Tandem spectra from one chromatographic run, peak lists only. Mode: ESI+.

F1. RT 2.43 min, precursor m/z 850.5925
msms = [(850.589, 999), (546.353, 565), (465.236, 146), (487.280, 94), (568.336, 63)]

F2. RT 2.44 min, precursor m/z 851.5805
msms = [(851.590, 999), (547.357, 247), (546.353, 214), (465.235, 64), (466.238, 56), (488.281, 50), (487.280, 36), (569.334, 29), (568.336, 27)]

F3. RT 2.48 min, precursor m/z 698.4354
msms = [(638.309, 999), (582.247, 287), (698.431, 235), (637.302, 104), (639.362, 70), (515.372, 59), (581.240, 59), (526.185, 40)]

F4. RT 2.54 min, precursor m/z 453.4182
msms = [(239.149, 999), (436.371, 862), (240.152, 750), (133.086, 279), (89.061, 160), (134.089, 101), (177.113, 66)]

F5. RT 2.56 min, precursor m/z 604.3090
msms = [(604.314, 999), (531.274, 165), (74.099, 131), (322.212, 106), (321.207, 86), (602.410, 48), (119.085, 27), (397.202, 26), (133.069, 21), (544.399, 20), (386.157, 17), (482.199, 14), (263.124, 11), (479.230, 10)]

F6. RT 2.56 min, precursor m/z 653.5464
msms = [(653.543, 999), (637.303, 452), (581.240, 219), (59.064, 101), (636.276, 87), (636.307, 80), (525.181, 44), (184.077, 35), (593.456, 32), (323.212, 29), (469.128, 25), (524.163, 19), (523.149, 19), (635.286, 18)]

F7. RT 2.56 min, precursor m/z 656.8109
msms = [(639.310, 999), (637.304, 980), (583.248, 367), (656.809, 338), (581.241, 290), (640.311, 241), (654.333, 134), (582.246, 104), (527.183, 87), (525.183, 77), (638.311, 72), (584.248, 56), (648.295, 46)]

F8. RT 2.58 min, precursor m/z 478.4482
msms = [(478.442, 999), (88.114, 741), (418.187, 40)]

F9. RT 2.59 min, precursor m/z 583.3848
msms = [(219.174, 999), (583.381, 843), (527.182, 45)]

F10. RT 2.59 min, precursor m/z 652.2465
msms = [(635.288, 999), (184.075, 85), (637.300, 78), (579.236, 63)]

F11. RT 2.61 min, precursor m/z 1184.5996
msms = [(531.271, 999), (1184.592, 445), (548.297, 115), (637.304, 82), (397.199, 52)]

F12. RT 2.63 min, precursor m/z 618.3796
msms = [(618.374, 999), (88.113, 302), (531.270, 155), (119.087, 34), (339.250, 23), (340.255, 22), (397.197, 20), (88.077, 20), (337.235, 17), (338.236, 17), (263.127, 16)]

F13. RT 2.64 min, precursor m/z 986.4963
msms = [(682.360, 999), (637.301, 965), (986.492, 460), (654.329, 217), (581.239, 130), (659.287, 52), (638.302, 47)]

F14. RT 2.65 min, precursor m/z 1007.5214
msms = [(637.302, 999), (724.404, 761), (1007.518, 326), (947.512, 269), (370.300, 200), (654.331, 190), (369.296, 188), (581.241, 115), (638.307, 85), (371.305, 84), (88.113, 41)]

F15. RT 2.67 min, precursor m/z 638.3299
msms = [(582.244, 999), (526.181, 236), (581.238, 181), (525.177, 85), (337.024, 59), (393.087, 57), (394.093, 44)]

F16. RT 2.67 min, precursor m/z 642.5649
msms = [(642.564, 999), (281.247, 188), (317.268, 142), (579.499, 75), (263.235, 71), (299.256, 64), (597.505, 55), (415.246, 50), (361.231, 45), (362.235, 39), (245.225, 33), (133.086, 28), (625.494, 26), (111.091, 17)]

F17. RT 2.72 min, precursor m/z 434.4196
msms = [(434.421, 999), (88.113, 822), (417.219, 125), (378.098, 83), (399.372, 80), (399.304, 78), (416.365, 60), (417.340, 59), (417.158, 56), (417.384, 46), (351.168, 39)]

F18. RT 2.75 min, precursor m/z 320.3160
msms = [(107.071, 999), (303.291, 683), (320.317, 363), (89.061, 328)]

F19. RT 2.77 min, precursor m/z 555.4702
msms = [(555.470, 999), (59.063, 134), (421.189, 35), (420.180, 32), (538.428, 30), (100.114, 15), (538.457, 12), (495.136, 10), (328.212, 8), (133.084, 7), (327.196, 6)]

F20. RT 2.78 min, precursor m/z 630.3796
msms = [(630.378, 999), (531.274, 779), (100.113, 239), (119.086, 163), (397.201, 119), (263.128, 61), (411.181, 49), (133.066, 39)]

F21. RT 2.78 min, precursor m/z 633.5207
msms = [(633.512, 999), (102.129, 159), (534.279, 153), (59.064, 109), (533.280, 65), (103.088, 58), (119.087, 38), (100.113, 34), (353.208, 32), (355.211, 26), (103.133, 22), (101.117, 21), (513.319, 20), (400.211, 18)]

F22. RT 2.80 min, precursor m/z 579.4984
msms = [(579.493, 999), (561.484, 258), (534.281, 122), (543.476, 44), (119.086, 26), (533.281, 24), (59.063, 21), (525.461, 18), (519.251, 18), (120.089, 17), (519.390, 16), (279.230, 13), (449.362, 12), (171.102, 12)]

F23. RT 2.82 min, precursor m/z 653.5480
msms = [(653.545, 999), (219.174, 240), (59.063, 90), (580.333, 58), (524.274, 44), (636.396, 32), (636.291, 25), (163.111, 23), (310.282, 15), (637.297, 13), (309.279, 12), (373.188, 12), (595.491, 10), (593.404, 10)]

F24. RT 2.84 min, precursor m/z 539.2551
msms = [(539.253, 999), (159.080, 255), (483.191, 95), (231.080, 82), (175.015, 57), (184.070, 45), (522.421, 44), (253.124, 43), (131.084, 39), (107.049, 33), (479.199, 20), (504.411, 20), (521.393, 18), (131.051, 16)]

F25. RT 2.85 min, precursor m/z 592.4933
msms = [(575.464, 999), (557.453, 893), (433.151, 236), (539.443, 144), (377.091, 127), (403.354, 116), (279.231, 89), (521.435, 85), (533.279, 48), (461.362, 47), (575.286, 42)]

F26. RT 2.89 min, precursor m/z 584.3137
msms = [(584.312, 999), (539.253, 794), (159.081, 178), (483.193, 108), (231.078, 54), (175.015, 36)]

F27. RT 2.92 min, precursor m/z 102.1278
msms = [(102.129, 999), (60.048, 463), (60.084, 268), (58.068, 41), (74.099, 22)]

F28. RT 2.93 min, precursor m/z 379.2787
msms = [(379.281, 999), (214.953, 152), (296.167, 68), (258.967, 63), (280.094, 63), (279.093, 41), (212.205, 36), (154.934, 35), (236.137, 32), (196.940, 25), (280.200, 23), (278.175, 23), (212.888, 23), (237.153, 22)]

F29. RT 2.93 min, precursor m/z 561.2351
msms = [(561.235, 999), (525.486, 88), (499.139, 49), (113.099, 44), (543.466, 39), (543.485, 39), (419.376, 23), (165.031, 21), (289.144, 19), (279.242, 18), (95.086, 8)]

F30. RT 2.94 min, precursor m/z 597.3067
msms = [(579.497, 999), (561.483, 636), (281.246, 608), (562.490, 537), (455.132, 440), (317.270, 249), (580.500, 215), (263.238, 207), (299.260, 181), (537.291, 175), (537.270, 132), (544.486, 119), (59.062, 83), (279.237, 81)]

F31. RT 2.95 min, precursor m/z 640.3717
msms = [(623.517, 999), (577.470, 684), (587.499, 538), (605.511, 531), (595.483, 477), (543.071, 474), (279.228, 389), (102.128, 362), (419.391, 269), (100.114, 249), (623.293, 234), (605.536, 192), (315.264, 183), (297.244, 181)]

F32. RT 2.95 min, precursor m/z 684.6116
msms = [(684.608, 999), (88.113, 240), (281.250, 30), (621.458, 26), (88.078, 23), (564.331, 21), (649.427, 20), (599.445, 12), (667.444, 12), (59.062, 12), (666.732, 10), (317.277, 10), (624.383, 10), (621.498, 10)]

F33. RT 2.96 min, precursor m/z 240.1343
msms = [(240.132, 999), (127.086, 611), (85.040, 242), (198.125, 45), (198.089, 44), (180.978, 43), (73.035, 35), (149.023, 33), (163.069, 29), (84.087, 25)]

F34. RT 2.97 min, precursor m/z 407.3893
msms = [(389.376, 999), (372.315, 916), (365.216, 726), (347.184, 708), (165.023, 651), (88.109, 573), (55.059, 423), (264.186, 411), (223.109, 378), (390.332, 375), (284.256, 320), (147.110, 307), (221.091, 282), (389.331, 250)]

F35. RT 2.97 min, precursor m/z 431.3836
msms = [(431.380, 999), (244.195, 214), (163.146, 100), (395.327, 95), (209.176, 54), (173.129, 42), (228.198, 40), (149.130, 39), (191.133, 37), (95.087, 36), (88.117, 35), (413.335, 33), (101.113, 32), (348.166, 30)]

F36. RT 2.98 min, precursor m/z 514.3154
msms = [(514.315, 999), (415.207, 167), (100.114, 125), (119.086, 54), (461.392, 37), (497.417, 33), (471.294, 32), (458.196, 26), (433.393, 25), (479.393, 24), (479.403, 24), (88.114, 22), (135.077, 20), (461.404, 16)]

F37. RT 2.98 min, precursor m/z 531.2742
msms = [(531.273, 999), (119.086, 510), (397.199, 129), (263.127, 96), (133.065, 93), (411.180, 76), (307.116, 51), (235.148, 29)]

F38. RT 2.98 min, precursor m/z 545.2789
msms = [(435.169, 999), (545.276, 551), (229.001, 322), (183.041, 145), (379.106, 127)]

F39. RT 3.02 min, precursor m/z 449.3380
msms = [(59.062, 999), (243.023, 130), (431.336, 115), (84.085, 115), (88.113, 104), (283.056, 94), (366.217, 80), (432.324, 58), (431.377, 58), (390.214, 55), (366.204, 53)]

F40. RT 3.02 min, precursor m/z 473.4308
msms = [(473.431, 999), (88.114, 853), (59.064, 258), (413.274, 90), (88.077, 87), (420.392, 71), (100.113, 35)]

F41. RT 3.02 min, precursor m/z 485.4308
msms = [(485.429, 999), (100.113, 374), (384.243, 47), (59.064, 31), (83.089, 22), (335.200, 19), (324.234, 18)]

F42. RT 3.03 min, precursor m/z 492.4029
msms = [(492.396, 999), (475.294, 881), (363.169, 602), (102.129, 525), (419.232, 409), (307.113, 104), (100.112, 87), (457.345, 81), (251.050, 73), (320.323, 72), (88.110, 50), (101.116, 49), (475.381, 47), (369.010, 47)]

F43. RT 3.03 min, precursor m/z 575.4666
msms = [(575.462, 999), (557.456, 327), (279.230, 37), (521.433, 37), (539.450, 35), (433.318, 33), (539.421, 33), (59.061, 32), (558.469, 28), (299.225, 28), (461.350, 24), (88.116, 24), (511.429, 23), (162.135, 20)]

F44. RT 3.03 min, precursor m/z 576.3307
msms = [(531.271, 999), (576.329, 554), (119.085, 262), (263.129, 111), (397.198, 100), (133.063, 52), (411.178, 52), (307.118, 45)]

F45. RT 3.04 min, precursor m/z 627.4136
msms = [(219.172, 999), (627.413, 846), (610.405, 277), (434.370, 176), (433.361, 60)]

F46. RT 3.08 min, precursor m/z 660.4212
msms = [(660.424, 999), (88.113, 70), (316.184, 46), (625.469, 36), (455.354, 30), (575.416, 27), (642.468, 24), (600.421, 21), (573.327, 20), (351.310, 18), (600.444, 17), (643.457, 17), (387.243, 15), (658.325, 15)]

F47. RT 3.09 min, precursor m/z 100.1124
msms = [(55.058, 999), (100.114, 772), (83.088, 742), (53.043, 51)]

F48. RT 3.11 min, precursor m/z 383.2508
msms = [(323.225, 999), (383.253, 479)]

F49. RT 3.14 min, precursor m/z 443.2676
msms = [(323.225, 999), (443.261, 410), (309.209, 270), (383.242, 232), (383.280, 47)]

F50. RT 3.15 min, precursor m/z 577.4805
msms = [(577.479, 999), (559.468, 430), (405.373, 72), (541.458, 39), (419.390, 35), (523.443, 27), (517.350, 25), (463.378, 25), (307.261, 25), (435.343, 23), (391.355, 22), (279.227, 22), (449.374, 20), (513.473, 18)]

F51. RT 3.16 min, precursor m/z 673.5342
msms = [(329.242, 999), (673.533, 673), (367.281, 194), (389.262, 54)]

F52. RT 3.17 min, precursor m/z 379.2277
msms = [(338.202, 999), (280.094, 160), (336.178, 124), (379.228, 115), (194.087, 102), (362.332, 93), (336.201, 67), (279.089, 61), (362.275, 58), (236.131, 56), (296.199, 53), (356.208, 46), (347.291, 46), (320.197, 44)]

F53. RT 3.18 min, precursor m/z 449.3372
msms = [(449.337, 999), (367.280, 895), (59.063, 411), (389.264, 294), (414.330, 62), (104.992, 58), (315.228, 40)]

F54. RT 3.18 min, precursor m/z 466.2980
msms = [(431.260, 999), (406.231, 345), (449.277, 233), (324.227, 96), (405.228, 85), (253.254, 53), (413.260, 48)]

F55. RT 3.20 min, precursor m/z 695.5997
msms = [(351.308, 999), (695.599, 382), (635.454, 111), (350.302, 109), (580.534, 87)]

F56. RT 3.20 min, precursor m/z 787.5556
msms = [(787.557, 999), (443.261, 581), (727.531, 194), (443.348, 166), (667.510, 91), (443.308, 63), (309.210, 52), (727.455, 43), (635.510, 28), (607.499, 24)]

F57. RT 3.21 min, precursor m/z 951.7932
msms = [(667.516, 999), (951.792, 301), (607.495, 176), (891.767, 151), (323.223, 45)]

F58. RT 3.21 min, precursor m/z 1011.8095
msms = [(1011.810, 999), (667.511, 932), (727.537, 106), (951.706, 79), (951.786, 62), (309.211, 41), (653.494, 39)]

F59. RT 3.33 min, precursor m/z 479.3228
msms = [(88.113, 999), (89.116, 242), (479.322, 186), (59.063, 81)]

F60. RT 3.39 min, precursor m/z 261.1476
msms = [(98.975, 999), (160.000, 517), (160.033, 500), (140.000, 439), (201.066, 415), (99.978, 376), (159.032, 307), (141.006, 289), (141.039, 231), (201.100, 207), (158.997, 169), (101.950, 123), (220.055, 108), (200.059, 103)]

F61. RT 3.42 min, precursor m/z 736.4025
msms = [(637.337, 999), (718.462, 285), (100.112, 221), (219.178, 196), (651.318, 181), (581.300, 171), (453.331, 151), (676.257, 138), (581.238, 128), (220.181, 101), (353.167, 100), (663.390, 91), (282.109, 89), (607.339, 87)]

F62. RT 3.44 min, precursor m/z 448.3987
msms = [(431.337, 999), (413.338, 514), (365.186, 189), (88.112, 165), (349.189, 164), (321.193, 158), (294.143, 151), (224.139, 132), (69.034, 124), (126.025, 99), (413.313, 89), (100.108, 88), (361.194, 84), (147.061, 80)]

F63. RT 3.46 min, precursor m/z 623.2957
msms = [(623.300, 999), (59.063, 69), (280.234, 48), (563.224, 46), (578.474, 37), (560.480, 22), (605.419, 19), (100.113, 19), (279.231, 16), (563.199, 15), (563.380, 15), (579.210, 12), (605.523, 9), (563.129, 9)]

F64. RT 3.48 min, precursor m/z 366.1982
msms = [(279.094, 999), (88.112, 407), (201.044, 147), (223.104, 129), (366.203, 100), (366.194, 88), (265.122, 72), (181.062, 64), (264.130, 49), (331.958, 49), (282.186, 45)]

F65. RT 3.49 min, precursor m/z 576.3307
msms = [(531.271, 999), (576.332, 833), (119.085, 234), (559.463, 153), (397.197, 152), (411.184, 70), (133.067, 70), (558.471, 61), (235.153, 59), (263.127, 44)]

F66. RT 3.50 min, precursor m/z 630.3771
msms = [(630.377, 999), (531.274, 357), (100.113, 122), (397.204, 68), (119.084, 65), (411.170, 28), (133.066, 27), (307.116, 20), (612.401, 19)]

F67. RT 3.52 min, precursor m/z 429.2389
msms = [(429.238, 999), (165.091, 252), (394.377, 53), (341.008, 53), (59.062, 40), (88.113, 38), (102.129, 33), (346.158, 28), (204.948, 16), (341.030, 14), (81.075, 10), (177.088, 10)]

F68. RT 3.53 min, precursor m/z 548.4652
msms = [(531.273, 999), (548.465, 400), (531.444, 286), (119.086, 232), (397.207, 98), (279.231, 95), (251.202, 86), (307.122, 83), (513.429, 68), (411.176, 61), (263.129, 54), (133.064, 51)]

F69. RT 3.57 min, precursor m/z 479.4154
msms = [(88.113, 999), (89.116, 231)]

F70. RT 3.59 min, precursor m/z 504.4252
msms = [(428.364, 999), (504.428, 565), (446.376, 437), (469.351, 112), (165.091, 46)]

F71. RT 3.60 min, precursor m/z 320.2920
msms = [(320.293, 999), (237.096, 82), (278.146, 66), (237.133, 61), (98.975, 61), (200.052, 45), (88.115, 45), (155.086, 26), (237.167, 25), (102.124, 21), (158.997, 20), (97.068, 10), (303.250, 9), (260.083, 9)]

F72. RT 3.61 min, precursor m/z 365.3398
msms = [(109.103, 999), (347.328, 293), (264.145, 213), (281.202, 205), (253.166, 195), (323.192, 157), (222.124, 143), (177.166, 140), (323.172, 123), (199.021, 123), (305.193, 122), (67.056, 114), (240.127, 108), (347.292, 98)]

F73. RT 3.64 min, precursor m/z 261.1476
msms = [(98.976, 999), (140.005, 700), (160.034, 630), (159.033, 428), (201.056, 379), (99.979, 376), (159.999, 372), (158.996, 303), (201.025, 303), (99.011, 266), (141.038, 206), (101.951, 189), (159.043, 185), (233.144, 163)]

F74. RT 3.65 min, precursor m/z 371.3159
msms = [(129.054, 999), (259.183, 563), (59.062, 464), (284.181, 450), (241.176, 449), (147.065, 422), (354.338, 419), (101.061, 419), (111.041, 387), (74.098, 355), (311.294, 295), (88.111, 230), (326.331, 161), (241.188, 138)]

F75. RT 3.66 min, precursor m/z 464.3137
msms = [(447.284, 999), (464.311, 316), (74.097, 269), (423.322, 144), (181.026, 81)]

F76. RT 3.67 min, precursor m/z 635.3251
msms = [(635.324, 999), (579.263, 242), (523.199, 173), (467.135, 76), (219.174, 47), (361.095, 26), (163.112, 22), (271.207, 16), (279.112, 15), (223.052, 13), (241.195, 12), (335.180, 11)]

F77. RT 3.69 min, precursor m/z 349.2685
msms = [(349.271, 999), (307.173, 17), (286.947, 17), (88.115, 14), (266.155, 13), (265.168, 12), (296.914, 11), (332.010, 11), (314.927, 10), (262.153, 10), (254.002, 9), (98.984, 9), (331.957, 9), (84.082, 7)]

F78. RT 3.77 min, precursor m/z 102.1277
msms = [(102.129, 999), (60.048, 519), (60.084, 285), (58.067, 45), (74.099, 23)]

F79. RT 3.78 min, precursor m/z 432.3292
msms = [(415.209, 999), (355.289, 779), (432.330, 638), (159.067, 409), (119.085, 387), (415.273, 260), (135.082, 204), (133.085, 154), (415.307, 148), (387.246, 95), (361.283, 92), (88.111, 85), (85.099, 84), (415.239, 74)]

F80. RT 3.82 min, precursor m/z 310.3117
msms = [(310.312, 999), (293.175, 179), (293.196, 48), (227.139, 37), (88.114, 27), (209.132, 26), (237.111, 22), (265.180, 20), (72.083, 19), (250.166, 19), (127.089, 18), (84.083, 17), (225.116, 16), (101.061, 14)]

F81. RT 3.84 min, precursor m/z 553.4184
msms = [(553.422, 999), (535.378, 49), (517.481, 48), (59.063, 48), (101.109, 36), (536.200, 33), (493.275, 32), (489.461, 31), (471.457, 31), (402.275, 28), (517.455, 24), (493.355, 24), (493.176, 24), (461.421, 23)]

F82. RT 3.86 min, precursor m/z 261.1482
msms = [(98.976, 999), (99.979, 474), (201.062, 397), (141.007, 390), (159.031, 364), (160.036, 292), (140.002, 288), (158.993, 246), (201.031, 207), (160.003, 154), (88.113, 114), (99.011, 109), (201.187, 104), (140.987, 87)]

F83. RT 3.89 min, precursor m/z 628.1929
msms = [(355.069, 999), (371.100, 990), (628.191, 841), (445.120, 266), (223.062, 247), (266.998, 210), (281.048, 200), (341.019, 169), (429.084, 167), (593.156, 73), (297.083, 70), (207.032, 62), (611.154, 56), (611.309, 46)]

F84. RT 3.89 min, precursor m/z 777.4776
msms = [(777.480, 999), (219.174, 340), (648.327, 229), (759.483, 152), (524.269, 141), (673.413, 103), (759.523, 96), (715.410, 87), (717.371, 80), (704.384, 80), (100.116, 78), (179.108, 71), (592.278, 70), (346.174, 60)]

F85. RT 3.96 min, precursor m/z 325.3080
msms = [(88.114, 999), (308.257, 410), (223.109, 345), (208.171, 334), (307.304, 295), (238.160, 250), (283.163, 189), (180.175, 188), (84.080, 161), (163.146, 134), (69.073, 116), (255.227, 112), (127.091, 111), (242.187, 98)]

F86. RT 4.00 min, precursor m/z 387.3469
msms = [(369.332, 999), (387.344, 612), (327.077, 410), (173.128, 286), (85.066, 267), (370.336, 102), (370.188, 98), (59.064, 92), (267.269, 88), (328.181, 86), (339.329, 81), (215.137, 79), (304.128, 72), (156.067, 67)]

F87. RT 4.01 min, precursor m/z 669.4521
msms = [(219.174, 999), (669.460, 860), (596.366, 298)]

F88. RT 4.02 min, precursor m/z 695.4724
msms = [(580.537, 999), (695.473, 309), (219.172, 192), (678.436, 92)]

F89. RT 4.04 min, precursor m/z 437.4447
msms = [(392.289, 999), (149.023, 647), (150.026, 302), (88.113, 136), (167.034, 126), (280.164, 124), (391.284, 118), (279.158, 67), (168.037, 61), (437.442, 57), (350.341, 57)]

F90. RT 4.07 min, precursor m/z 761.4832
msms = [(761.482, 999), (219.174, 879), (744.455, 114), (179.106, 47), (688.394, 38)]

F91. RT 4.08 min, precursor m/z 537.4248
msms = [(537.425, 999), (59.063, 147), (477.312, 35), (504.105, 19), (479.375, 19), (337.207, 16), (307.223, 11), (151.075, 11), (477.340, 7), (88.112, 6), (88.125, 6)]

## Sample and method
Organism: Homo sapiens
Material: plasma
Clinical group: scleroderma, low risk of PAH
Treatment: rest
Method: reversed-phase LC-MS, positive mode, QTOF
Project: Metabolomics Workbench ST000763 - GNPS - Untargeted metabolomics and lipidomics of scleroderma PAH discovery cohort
